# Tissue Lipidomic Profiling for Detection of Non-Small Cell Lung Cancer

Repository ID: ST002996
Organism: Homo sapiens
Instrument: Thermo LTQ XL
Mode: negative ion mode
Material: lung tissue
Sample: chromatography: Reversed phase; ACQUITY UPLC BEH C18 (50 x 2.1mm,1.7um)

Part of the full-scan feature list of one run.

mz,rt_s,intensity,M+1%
174.0394,90,2.4e5,-
473.3077,90,2.1e5,-
337.2047,90,2.1e5,-
356.2257,90,2.0e5,-
463.2846,90,2.0e5,-
431.3159,90,1.8e5,-
403.1577,90,1.8e5,-
221.1537,90,1.8e5,-
176.0088,90,1.7e5,-
326.2694,90,1.7e5,-
312.2539,90,1.7e5,-
165.0180,90,1.5e5,-
142.9970,90,1.5e5,-
510.3873,90,1.4e5,-
381.2305,90,1.4e5,-
251.0513,90,1.3e5,-
145.0492,90,1.3e5,-
494.3921,90,1.1e5,-
469.3512,90,9.2e4,-
116.9192,90,8.5e4,-
176.0551,90,8.1e4,-
511.3986,92,5.2e5,-
535.3990,92,5.2e5,34
147.0284,92,4.8e5,-
507.2721,92,4.1e5,-
485.3832,92,4.0e5,-
375.2297,92,3.7e5,-
358.2415,92,3.7e5,-
451.3424,92,3.5e5,-
512.4030,92,3.3e5,-
613.3342,92,2.4e5,-
412.3061,92,2.3e5,-
411.3109,92,2.3e5,-
353.2691,92,2.3e5,-
457.3163,92,2.3e5,-
391.2247,92,2.0e5,-
449.3259,92,1.9e5,-
159.0298,92,1.9e5,-
621.3305,92,1.8e5,-
321.2190,92,1.6e5,-
505.3310,92,1.6e5,-
311.0007,92,1.5e5,-
368.0585,92,1.5e5,-
611.4878,92,1.4e5,-
396.3475,92,1.4e5,-
353.1600,92,1.3e5,-
355.2847,92,1.3e5,-
120.3286,92,1.2e5,-
338.2695,92,1.2e5,-
135.9695,92,1.1e5,-
144.0188,92,1.1e5,-
471.3316,92,1.0e5,-
367.2842,92,1.0e5,-
171.0650,92,1.0e5,-
146.0345,92,1.0e5,-
173.0443,92,9.4e4,-
443.3017,92,9.3e4,-
193.0344,92,7.4e4,-
177.0040,92,6.1e4,-
173.0078,94,4.9e5,-
313.2378,94,4.8e5,-
489.3578,94,4.6e5,33
325.1835,94,4.3e5,-
339.1993,94,4.1e5,-
434.2932,94,3.8e5,-
395.3157,94,3.4e5,-
479.3371,94,3.4e5,-
122.0232,94,3.0e5,-
612.3509,94,3.0e5,-
407.3158,94,2.8e5,-
589.4454,94,2.6e5,-
367.2636,94,2.5e5,-
423.2909,94,2.1e5,-
476.3132,94,2.1e5,-
459.3260,94,2.0e5,-
461.3268,94,2.0e5,-
150.9964,94,1.9e5,-
583.2549,94,1.9e5,-
533.3834,94,1.7e5,-
471.3474,94,1.7e5,-
216.0121,94,1.7e5,-
469.3884,94,1.7e5,-
635.3770,94,1.5e5,-
151.0134,94,1.5e5,-
110.9836,94,1.5e5,-
311.2008,94,1.3e5,-
132.0187,94,1.2e5,-
553.4091,94,1.2e5,-
100.9320,94,1.2e5,-
296.0373,94,1.2e5,-
273.1340,94,1.1e5,-
321.2427,94,9.7e4,-
117.0176,94,8.8e4,-
185.0807,94,8.7e4,-
215.0198,94,8.1e4,-
208.0252,94,8.0e4,-
112.9976,94,7.7e4,-
157.0499,94,7.6e4,-
469.3299,94,7.6e4,-
277.1804,94,6.6e4,-
626.3663,96,5.4e5,18
139.0055,96,5.1e5,-
479.3133,96,4.8e5,-
667.5322,96,3.9e5,-
124.0058,96,3.7e5,-
548.2956,96,3.6e5,-
311.1681,96,2.8e5,-
609.4723,96,1.9e5,-
309.1730,96,1.7e5,-
421.2726,96,1.6e5,-
353.1999,96,1.6e5,-
116.9269,96,1.5e5,-
461.2564,96,1.4e5,-
133.0321,96,1.4e5,-
578.2849,96,1.3e5,-
526.1067,96,1.3e5,-
142.0494,96,1.3e5,-
245.1023,96,1.2e5,-
479.3731,96,1.1e5,-
116.0337,96,9.8e4,-
470.2790,96,9.3e4,-
116.0054,96,9.3e4,-
231.0865,96,9.2e4,-
134.0345,96,9.1e4,-
121.0027,98,5.4e5,-
354.3005,98,5.0e5,-
158.9741,98,4.9e5,-
449.2688,98,4.8e5,22
471.2757,98,4.7e5,25
115.9191,98,4.5e5,-
509.3831,98,4.3e5,-
591.4618,98,4.3e5,35
402.3003,98,4.2e5,-
383.3157,98,3.9e5,-
136.9977,98,3.5e5,-
368.2618,98,2.8e5,-
532.3397,98,2.6e5,-
426.2899,98,2.6e5,-
565.4462,98,2.5e5,-
136.0137,98,2.2e5,-
155.0084,98,1.6e5,-
515.3729,98,1.6e5,-
521.4202,98,1.4e5,-
547.4352,98,1.3e5,-
453.2670,98,1.3e5,-
217.0474,98,1.2e5,-
122.0344,98,1.1e5,-
129.0541,98,1.1e5,-
159.9741,98,1.1e5,-
221.0113,98,8.8e4,-
123.0071,98,8.3e4,-
162.0182,100,2.4e5,-
151.0246,100,1.2e5,-
391.2976,100,1.0e5,-
611.1435,100,1.0e5,-
204.0039,100,9.6e4,-
395.2431,100,8.6e4,-
386.2724,102,1.3e5,-
730.4649,102,9.1e4,-
945.6301,104,2.6e5,51
340.2850,104,2.5e5,-
405.2783,104,1.5e5,-
289.1934,104,8.0e4,-
151.0386,104,5.8e4,-
623.3485,104,5.7e4,-
209.0092,104,4.5e4,-
552.3302,106,3.6e5,23
582.3770,106,2.1e5,-
929.6349,106,1.7e5,62
305.2480,106,1.6e5,-
532.3007,106,1.6e5,-
325.2741,106,1.5e5,-
627.3495,106,1.3e5,-
159.0648,106,1.1e5,-
562.2911,106,9.0e4,-
199.0916,106,5.9e4,-
188.0201,106,5.3e4,-
597.3038,106,4.2e4,-
490.3292,108,5.1e5,30
958.9258,108,2.2e5,-
464.2792,108,1.6e5,-
177.0041,108,7.2e4,-
146.9597,108,6.2e4,-
494.3242,111,3.2e5,-
578.3460,111,2.6e5,35
470.3301,111,2.5e5,31
493.2981,111,1.9e5,32
368.3159,111,9.8e4,-
228.0153,111,7.1e4,-
142.0396,111,6.7e4,-
407.1680,111,5.0e4,-
157.0139,111,5.0e4,-
131.0811,111,4.0e4,-
239.0273,111,3.3e4,-
542.3323,111,3.3e4,-
606.4128,113,7.7e4,-
397.2757,113,6.2e4,-
127.0133,113,4.0e4,-
180.8582,115,5.0e4,-
224.8024,115,4.5e4,-
